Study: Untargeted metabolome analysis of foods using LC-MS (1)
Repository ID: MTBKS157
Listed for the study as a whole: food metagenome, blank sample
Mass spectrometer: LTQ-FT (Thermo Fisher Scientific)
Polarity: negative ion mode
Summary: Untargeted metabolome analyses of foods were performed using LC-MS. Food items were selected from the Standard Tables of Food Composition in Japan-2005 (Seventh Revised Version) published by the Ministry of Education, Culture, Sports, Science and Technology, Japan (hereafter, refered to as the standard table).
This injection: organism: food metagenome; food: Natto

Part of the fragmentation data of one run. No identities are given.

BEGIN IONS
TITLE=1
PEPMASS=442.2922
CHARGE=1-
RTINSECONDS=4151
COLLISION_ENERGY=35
424.355 999
425.369 106
END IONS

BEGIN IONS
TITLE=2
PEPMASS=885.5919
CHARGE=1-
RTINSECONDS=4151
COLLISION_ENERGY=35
324.057 187
325.110 156
331.195 313
386.757 168
424.289 999
436.219 149
441.663 264
442.289 987
475.447 276
525.469 217
541.510 206
562.775 247
575.320 482
628.217 165
668.901 390
672.292 232
712.837 262
742.145 171
779.562 224
785.499 239
805.681 180
831.489 238
839.424 930
841.752 609
849.258 719
864.127 390
867.048 186
867.678 328
END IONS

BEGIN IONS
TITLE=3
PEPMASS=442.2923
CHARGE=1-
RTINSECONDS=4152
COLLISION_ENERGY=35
325.366 22
424.314 999
END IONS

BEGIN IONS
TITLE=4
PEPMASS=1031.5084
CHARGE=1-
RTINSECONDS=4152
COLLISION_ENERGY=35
356.993 115
529.015 63
582.981 47
619.335 189
679.690 84
773.640 140
804.555 44
807.480 68
852.381 310
887.376 47
907.661 363
916.716 159
951.737 223
968.985 73
971.506 194
980.711 266
987.529 291
1001.009 458
1001.883 89
1007.055 422
1009.790 175
1012.065 210
1013.324 999
END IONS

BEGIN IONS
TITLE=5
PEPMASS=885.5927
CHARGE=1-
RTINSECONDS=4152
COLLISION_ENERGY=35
295.130 37
343.185 43
424.385 999
442.350 410
467.324 34
469.285 76
524.185 163
547.302 40
560.458 149
564.308 62
623.881 44
633.804 53
671.267 70
685.553 36
713.774 35
732.939 37
739.440 75
745.122 62
754.382 123
777.597 120
785.451 99
798.227 197
841.494 532
849.394 159
862.799 41
867.563 236
869.067 149
870.072 40
END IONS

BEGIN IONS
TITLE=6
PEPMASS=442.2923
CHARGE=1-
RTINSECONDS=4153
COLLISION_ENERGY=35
424.341 999
425.334 169
END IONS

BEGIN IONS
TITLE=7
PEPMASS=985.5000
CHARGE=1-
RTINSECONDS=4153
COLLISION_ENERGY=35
377.397 55
469.472 46
481.540 72
501.343 207
541.391 55
569.549 392
597.625 60
641.328 148
659.503 448
734.507 77
777.418 529
795.413 104
821.765 43
839.540 401
880.365 470
881.637 181
894.668 41
923.506 467
924.544 161
925.545 112
940.673 143
941.680 163
942.732 82
953.075 42
953.731 182
961.450 60
967.001 292
967.634 999
END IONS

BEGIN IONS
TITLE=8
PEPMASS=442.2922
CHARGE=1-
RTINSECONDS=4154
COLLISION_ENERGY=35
325.346 21
424.343 999
END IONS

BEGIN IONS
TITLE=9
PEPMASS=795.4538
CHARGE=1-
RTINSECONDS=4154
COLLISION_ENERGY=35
319.147 38
337.246 33
425.496 33
437.422 166
455.507 23
457.325 286
458.511 76
478.483 24
479.421 29
497.386 37
499.510 38
525.453 240
526.544 72
553.551 102
571.290 25
597.280 42
615.443 999
616.519 266
633.589 93
634.621 26
733.498 25
751.602 54
752.570 52
780.602 24
END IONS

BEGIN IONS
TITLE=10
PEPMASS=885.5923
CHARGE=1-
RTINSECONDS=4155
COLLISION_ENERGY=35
325.278 112
337.280 189
380.435 312
424.401 999
429.420 65
442.272 319
484.486 58
643.361 84
669.403 99
671.627 111
672.520 149
687.650 62
720.601 75
755.806 52
759.005 83
786.816 71
793.767 115
798.294 131
804.947 152
839.807 53
841.664 152
847.241 44
849.341 45
854.472 67
855.568 106
866.380 65
867.461 321
868.639 57
END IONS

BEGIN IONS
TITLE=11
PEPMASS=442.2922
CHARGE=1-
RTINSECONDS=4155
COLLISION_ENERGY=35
325.402 21
424.356 999
425.363 102
END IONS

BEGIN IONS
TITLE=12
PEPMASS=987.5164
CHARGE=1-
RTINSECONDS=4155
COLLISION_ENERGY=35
501.451 106
502.977 240
547.276 273
590.566 112
629.775 150
661.583 97
681.433 101
708.801 159
766.552 189
768.097 180
782.375 153
816.523 177
841.588 103
849.601 130
870.516 114
873.304 98
886.656 119
904.942 140
925.610 647
926.435 268
943.466 247
944.905 248
956.571 311
957.506 376
958.591 213
966.379 220
969.581 648
970.521 999
END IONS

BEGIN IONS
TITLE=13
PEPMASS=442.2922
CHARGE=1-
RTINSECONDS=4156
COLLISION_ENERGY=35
325.357 24
424.354 999
END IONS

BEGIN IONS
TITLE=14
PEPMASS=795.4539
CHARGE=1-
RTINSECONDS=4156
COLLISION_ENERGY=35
409.459 37
425.505 57
437.391 185
438.477 54
455.482 22
457.373 377
469.333 31
497.553 32
498.601 21
525.595 210
526.582 58
553.454 55
554.666 41
571.502 32
596.808 23
597.466 25
615.494 999
616.454 322
633.566 136
733.534 20
751.487 31
752.814 53
777.369 53
778.427 42
END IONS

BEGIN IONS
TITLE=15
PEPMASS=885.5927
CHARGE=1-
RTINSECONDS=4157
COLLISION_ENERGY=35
299.255 89
380.177 261
381.321 125
408.719 91
424.427 741
442.443 660
443.328 186
639.428 150
669.381 122
673.472 149
683.371 188
707.417 407
754.722 389
755.850 122
758.082 446
766.614 139
769.513 297
820.675 201
827.627 155
829.650 99
840.754 180
841.595 139
842.595 670
850.464 465
856.427 800
868.297 999
869.226 220
870.936 133
END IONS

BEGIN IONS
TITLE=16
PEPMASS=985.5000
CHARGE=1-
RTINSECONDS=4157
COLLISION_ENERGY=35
465.143 46
469.558 91
481.529 51
501.508 129
526.534 50
569.433 206
615.403 54
616.486 83
641.440 105
659.364 377
716.672 42
734.378 157
735.506 138
777.546 193
795.516 72
839.623 152
850.548 43
880.412 999
881.456 238
923.496 433
924.535 174
925.596 114
940.610 76
942.424 322
943.470 76
953.626 369
966.568 337
967.446 729
END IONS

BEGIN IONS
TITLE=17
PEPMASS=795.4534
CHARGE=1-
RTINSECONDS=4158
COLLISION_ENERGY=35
279.263 24
409.417 37
425.661 34
437.451 194
438.537 56
457.508 216
458.481 129
497.288 38
525.555 188
526.563 92
553.347 41
554.146 21
571.316 68
597.491 59
615.378 999
616.466 279
633.461 66
634.525 34
733.728 44
751.448 45
752.525 87
766.636 23
778.695 24
END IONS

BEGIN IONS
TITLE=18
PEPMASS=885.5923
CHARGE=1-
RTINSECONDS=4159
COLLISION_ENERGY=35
338.335 101
381.319 59
424.445 565
425.405 999
441.448 191
442.299 799
443.348 238
519.181 101
594.756 70
636.351 117
637.262 245
710.845 166
736.327 102
743.486 104
752.395 65
791.661 191
796.912 128
800.528 73
812.050 60
824.748 122
842.499 654
843.643 61
850.610 142
856.001 231
864.127 117
868.239 519
869.123 199
877.156 72
END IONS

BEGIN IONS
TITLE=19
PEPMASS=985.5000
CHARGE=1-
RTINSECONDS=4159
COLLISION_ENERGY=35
481.546 73
501.372 136
569.536 257
572.632 57
616.526 150
641.437 142
659.470 166
733.848 135
734.501 236
777.397 179
795.504 74
796.801 129
839.502 167
879.804 153
880.481 999
881.621 338
923.536 396
924.526 188
925.477 135
932.736 68
940.420 75
941.620 251
942.441 470
943.542 141
953.516 126
955.749 57
966.386 288
967.492 501
END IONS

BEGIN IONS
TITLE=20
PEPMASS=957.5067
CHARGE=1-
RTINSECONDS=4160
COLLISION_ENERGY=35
324.238 106
473.328 168
525.530 329
526.544 480
537.486 135
554.232 208
597.367 475
598.624 243
614.916 103
624.629 107
633.672 131
650.326 175
686.033 132
750.881 124
780.481 238
796.797 425
800.517 152
821.112 164
821.840 130
862.894 119
887.546 112
896.461 996
913.707 457
914.665 195
927.403 673
939.378 445
940.416 999
941.701 132
END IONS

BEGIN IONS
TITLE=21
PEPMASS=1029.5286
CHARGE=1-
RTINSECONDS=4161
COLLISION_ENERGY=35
389.434 178
414.138 383
415.185 280
499.610 206
611.633 139
700.545 287
704.250 129
799.562 393
825.310 412
855.636 192
861.618 131
863.567 167
881.799 207
882.808 157
912.447 265
919.591 693
939.395 177
948.760 392
957.681 252
967.293 357
985.442 999
986.085 154
998.910 702
999.771 427
1005.541 180
1009.797 167
1011.415 467
1012.283 252
END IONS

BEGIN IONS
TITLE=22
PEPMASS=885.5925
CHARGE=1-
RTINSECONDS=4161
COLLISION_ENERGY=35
262.908 145
380.348 374
424.401 999
425.476 429
442.156 387
443.099 487
543.368 112
544.434 176
629.707 257
654.780 311
662.257 125
673.052 142
699.565 113
716.311 89
724.764 128
769.218 184
772.250 185
783.679 320
786.144 102
800.964 104
830.363 257
838.555 439
841.480 111
842.367 334
856.480 305
864.769 185
868.432 791
877.458 104
END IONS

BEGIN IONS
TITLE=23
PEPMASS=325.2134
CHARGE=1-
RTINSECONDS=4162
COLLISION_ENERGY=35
142.066 40
170.153 176
184.074 33
185.134 49
251.290 44
282.226 999
END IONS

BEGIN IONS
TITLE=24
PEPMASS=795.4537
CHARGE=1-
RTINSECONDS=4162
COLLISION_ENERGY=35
295.205 21
409.401 30
426.525 78
437.441 74
457.672 182
458.419 310
459.298 55
525.670 35
526.543 156
553.888 39
554.500 26
603.231 26
615.569 172
616.491 999
617.581 193
634.553 147
635.521 33
638.398 27
734.445 31
735.300 46
752.614 125
753.516 34
766.548 21
775.745 22
778.831 25
779.528 48
END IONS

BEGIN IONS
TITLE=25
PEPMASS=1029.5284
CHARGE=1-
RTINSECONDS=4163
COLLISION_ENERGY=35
448.297 142
570.464 156
622.670 105
626.181 373
718.679 126
759.495 271
765.541 677
821.652 201
832.009 202
836.971 193
846.150 643
896.337 207
906.589 131
912.472 105
926.742 143
944.678 136
965.770 165
971.630 218
985.275 999
985.981 210
989.144 191
993.275 271
997.248 101
998.880 427
999.641 380
1007.742 223
1011.654 713
1012.613 233
END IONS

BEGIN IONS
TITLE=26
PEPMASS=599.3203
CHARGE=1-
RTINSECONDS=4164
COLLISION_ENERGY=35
223.077 25
241.020 274
283.302 999
315.079 319
419.342 373
END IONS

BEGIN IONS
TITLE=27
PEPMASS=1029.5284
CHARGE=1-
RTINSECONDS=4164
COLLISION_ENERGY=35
378.404 256
454.316 233
528.319 156
541.316 131
566.414 91
574.432 44
607.577 107
609.599 150
634.553 130
672.760 54
691.470 149
847.999 265
887.728 44
943.753 56
949.895 107
959.094 54
967.981 175
972.650 134
986.516 504
994.598 112
1000.653 115
1012.512 999
END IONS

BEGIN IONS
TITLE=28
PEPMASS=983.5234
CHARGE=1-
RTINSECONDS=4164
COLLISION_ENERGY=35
437.457 24
457.418 40
525.531 32
615.574 71
733.456 205
777.706 21
795.546 47
879.497 999
923.673 108
941.513 452
965.504 94
END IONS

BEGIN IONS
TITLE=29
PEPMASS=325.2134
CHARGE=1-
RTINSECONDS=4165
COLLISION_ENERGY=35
142.111 28
170.157 198
184.058 34
185.158 72
251.286 43
253.254 234
282.246 999
307.182 28
END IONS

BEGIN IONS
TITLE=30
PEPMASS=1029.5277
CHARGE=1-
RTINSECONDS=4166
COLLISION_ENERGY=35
389.178 101
462.080 78
588.461 239
595.190 97
634.859 104
640.496 507
675.538 116
706.319 923
715.455 104
765.589 93
767.381 308
817.340 201
870.599 101
889.044 142
900.690 580
923.418 214
927.501 237
929.542 250
943.818 275
967.528 734
977.379 219
984.365 234
985.672 801
993.542 195
998.237 178
999.470 999
1010.712 423
1011.547 404
END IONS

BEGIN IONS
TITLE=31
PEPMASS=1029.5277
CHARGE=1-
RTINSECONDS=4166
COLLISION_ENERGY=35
476.082 59
527.431 61
536.356 63
570.556 68
571.564 148
599.337 205
689.437 73
733.204 186
785.095 83
865.775 215
890.055 214
903.814 131
907.457 113
915.600 102
930.397 135
941.086 310
945.067 198
950.780 330
956.660 162
958.684 389
971.597 257
985.603 181
986.560 522
999.702 215
1000.718 112
1008.054 263
1012.585 999
1021.183 261
END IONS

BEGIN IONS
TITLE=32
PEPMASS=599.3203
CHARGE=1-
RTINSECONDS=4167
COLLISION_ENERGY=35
223.015 40
241.086 322
283.310 999
315.127 347
419.383 367
END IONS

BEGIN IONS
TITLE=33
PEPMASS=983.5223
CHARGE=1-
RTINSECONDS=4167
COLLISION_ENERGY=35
457.469 38
525.564 43
597.390 37
615.470 86
733.444 277
795.519 86
879.562 999
923.474 156
941.517 443
965.449 116
END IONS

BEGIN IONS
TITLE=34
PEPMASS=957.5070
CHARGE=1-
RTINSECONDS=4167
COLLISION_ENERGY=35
468.419 133
504.244 95
525.482 875
551.499 103
572.932 154
597.380 153
615.463 271
632.490 92
657.244 182
733.580 139
744.559 108
795.560 264
856.822 97
869.495 103
875.980 105
891.665 111
895.426 715
909.748 89
912.238 607
913.295 262
913.898 160
920.982 206
924.592 130
925.524 107
926.253 292
927.405 204
939.513 999
942.189 215
END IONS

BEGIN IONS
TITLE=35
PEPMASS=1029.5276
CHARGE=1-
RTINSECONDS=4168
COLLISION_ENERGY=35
379.176 160
424.235 442
566.286 381
638.766 260
653.590 183
674.305 487
680.541 183
796.641 129
804.459 178
805.193 172
834.356 183
882.805 203
899.716 171
914.713 172
925.989 321
927.670 257
929.475 594
941.831 173
967.534 149
971.624 301
985.548 156
986.451 670
994.429 989
998.146 190
1000.550 323
1009.709 280
1011.967 636
1012.632 999
END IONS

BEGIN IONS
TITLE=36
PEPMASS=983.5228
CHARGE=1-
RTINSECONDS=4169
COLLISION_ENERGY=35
525.471 34
615.578 71
733.518 228
751.454 27
795.489 61
879.599 999
923.495 139
941.527 504
965.521 100
END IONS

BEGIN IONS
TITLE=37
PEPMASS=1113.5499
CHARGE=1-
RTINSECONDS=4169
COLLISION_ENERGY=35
621.409 145
642.462 299
654.338 132
706.510 139
786.752 319
788.564 137
806.239 205
818.499 125
843.482 139
872.795 289
880.248 130
899.732 229
932.578 300
936.689 228
939.255 174
966.052 290
981.224 326
996.083 708
1005.639 198
1007.989 247
1040.601 184
1049.755 173
1053.623 131
1067.972 260
1083.756 196
1095.533 999
1097.167 601
1098.579 405
END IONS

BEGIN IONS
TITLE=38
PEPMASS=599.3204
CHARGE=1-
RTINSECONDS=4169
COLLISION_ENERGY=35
222.967 29
240.975 267
283.287 999
315.062 327
419.356 363
END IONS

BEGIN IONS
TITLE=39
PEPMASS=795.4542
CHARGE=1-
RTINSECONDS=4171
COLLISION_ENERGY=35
337.160 50
359.321 33
433.275 23
437.398 268
457.354 485
469.651 34
479.425 60
489.401 30
497.460 85
523.949 28
525.461 358
535.646 26
552.402 24
553.493 65
571.289 54
597.389 25
613.538 37
615.480 999
633.035 39
633.642 137
731.203 26
733.608 54
749.878 24
750.716 48
751.662 101
764.159 25
776.326 119
777.350 79
END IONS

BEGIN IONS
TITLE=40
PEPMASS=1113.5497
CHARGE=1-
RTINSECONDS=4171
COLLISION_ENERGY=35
351.103 406
738.467 172
798.807 224
811.336 188
839.564 102
859.393 222
887.712 119
913.760 281
920.097 286
922.664 140
923.623 858
943.002 430
947.616 358
959.329 103
960.131 124
965.666 179
981.311 260
996.217 191
1005.320 102
1012.879 198
1037.060 139
1051.836 143
1052.838 109
1053.853 111
1069.968 581
1083.479 276
1094.695 582
1095.394 999
END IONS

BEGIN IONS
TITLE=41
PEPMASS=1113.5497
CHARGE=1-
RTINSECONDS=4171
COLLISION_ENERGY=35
670.234 203
682.403 462
698.308 589
820.777 229
859.671 275
866.508 357
875.173 196
903.526 277
939.846 184
947.473 217
949.547 342
953.693 348
954.561 179
981.374 777
982.032 757
987.399 521
996.575 999
1006.084 334
1015.655 443
1038.390 396
1070.489 815
1076.475 526
1083.372 347
1084.820 980
1090.590 182
1096.021 730
1096.921 415
1099.302 526
END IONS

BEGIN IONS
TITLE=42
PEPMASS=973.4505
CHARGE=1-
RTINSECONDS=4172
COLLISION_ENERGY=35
504.245 125
539.381 115
590.641 134
607.906 117
612.328 181
630.432 167
647.737 147
758.570 130
817.605 108
821.471 131
855.228 148
864.502 124
869.402 119
886.419 109
887.757 127
901.851 100
910.273 110
913.428 108
925.563 164
928.826 803
929.678 443
934.394 112
936.897 100
943.681 205
945.893 177
954.802 887
955.562 999
957.724 125
END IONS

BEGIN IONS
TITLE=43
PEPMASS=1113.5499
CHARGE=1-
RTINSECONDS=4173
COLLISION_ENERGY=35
570.451 270
625.948 200
656.115 340
710.771 206
719.285 327
772.729 324
805.235 298
893.623 511
931.457 407
937.145 286
980.873 604
983.707 223
995.883 519
997.011 264
1005.008 302
1012.611 249
1024.479 198
1037.441 257
1053.745 451
1056.197 626
1069.896 516
1071.295 203
1083.279 317
1084.000 196
1091.686 206
1094.728 558
1095.448 418
1098.337 999
END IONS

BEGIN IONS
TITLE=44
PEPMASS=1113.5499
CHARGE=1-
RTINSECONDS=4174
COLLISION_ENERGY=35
698.392 814
757.735 298
801.503 307
814.164 169
825.229 233
832.195 202
846.661 338
859.069 210
918.270 196
939.575 655
966.785 234
974.691 149
980.952 964
981.695 232
996.764 999
1005.064 296
1008.879 290
1023.366 165
1026.454 321
1052.582 256
1070.552 146
1078.637 149
1083.492 203
1089.365 169
1090.181 405
1095.883 729
1096.672 166
1099.393 616
END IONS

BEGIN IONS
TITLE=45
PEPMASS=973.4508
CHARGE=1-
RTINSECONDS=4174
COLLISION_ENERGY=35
315.387 93
440.344 172
452.043 84
473.717 96
539.721 113
559.715 159
670.539 87
695.779 75
715.401 132
808.280 76
810.458 80
830.354 73
855.762 92
858.330 109
867.544 288
882.985 162
910.777 95
928.675 579
929.705 999
932.939 170
936.423 78
938.520 219
941.455 341
942.484 92
943.651 93
951.682 311
954.816 606
955.552 294
END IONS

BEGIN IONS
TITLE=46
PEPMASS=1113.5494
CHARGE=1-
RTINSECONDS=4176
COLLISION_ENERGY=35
455.196 47
657.562 142
675.754 103
698.603 123
710.381 78
761.715 44
806.868 62
838.104 71
844.244 61
859.696 87
863.580 51
882.387 92
942.426 51
972.663 101
981.528 999
994.568 49
997.052 244
1006.005 63
1014.610 152
1021.517 70
1054.711 51
1069.281 242
1070.641 133
1084.662 94
1089.173 119
1089.976 104
1096.574 412
1099.254 351
END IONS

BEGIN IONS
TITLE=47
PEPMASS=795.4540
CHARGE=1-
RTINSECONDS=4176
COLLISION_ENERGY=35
319.123 31
337.036 31
375.415 32
409.463 25
437.475 222
454.450 32
456.801 29
457.477 331
469.652 23
497.541 71
524.380 37
525.554 232
553.438 20
615.524 999
632.586 23
633.604 162
733.451 50
750.701 38
751.554 35
772.400 26
776.181 23
777.715 20
END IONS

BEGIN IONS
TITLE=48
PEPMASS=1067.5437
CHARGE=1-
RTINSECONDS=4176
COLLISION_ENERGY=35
437.473 20
457.517 117
465.243 59
487.492 20
563.504 112
583.573 147
651.583 392
697.617 23
723.411 250
733.540 169
741.532 385
751.516 42
759.608 32
859.525 23
879.519 180
903.523 22
921.630 229
941.558 117
967.640 999
1005.433 76
1025.592 108
1048.817 98
1049.589 785
END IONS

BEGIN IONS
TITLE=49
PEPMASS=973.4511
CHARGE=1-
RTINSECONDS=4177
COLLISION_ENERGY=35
607.689 168
647.530 91
711.319 93
746.588 106
757.550 110
760.595 95
780.750 114
798.292 91
814.437 116
856.483 178
857.560 117
871.296 137
895.302 116
899.663 131
913.939 298
914.907 105
920.548 469
926.668 108
928.900 253
929.674 158
930.303 135
937.080 100
943.253 187
944.051 112
951.693 262
954.891 999
955.650 811
958.652 409
END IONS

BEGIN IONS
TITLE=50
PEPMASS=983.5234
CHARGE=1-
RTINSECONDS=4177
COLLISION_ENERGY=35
457.432 45
525.471 37
597.275 25
615.474 80
733.464 247
734.587 81
795.543 70
796.559 25
879.484 999
880.553 314
923.542 157
924.611 88
941.483 436
942.571 189
965.465 112
966.674 48
END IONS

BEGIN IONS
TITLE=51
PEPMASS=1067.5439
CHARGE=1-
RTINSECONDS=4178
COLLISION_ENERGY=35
437.487 43
457.652 92
465.282 24
551.585 40
563.444 54
581.193 24
583.542 143
651.593 349
679.649 31
723.291 168
733.462 317
741.453 257
751.664 75
759.445 43
877.632 31
879.418 288
903.552 41
921.571 280
941.606 189
967.523 999
1023.383 21
1025.399 99
1037.682 27
1049.477 779
END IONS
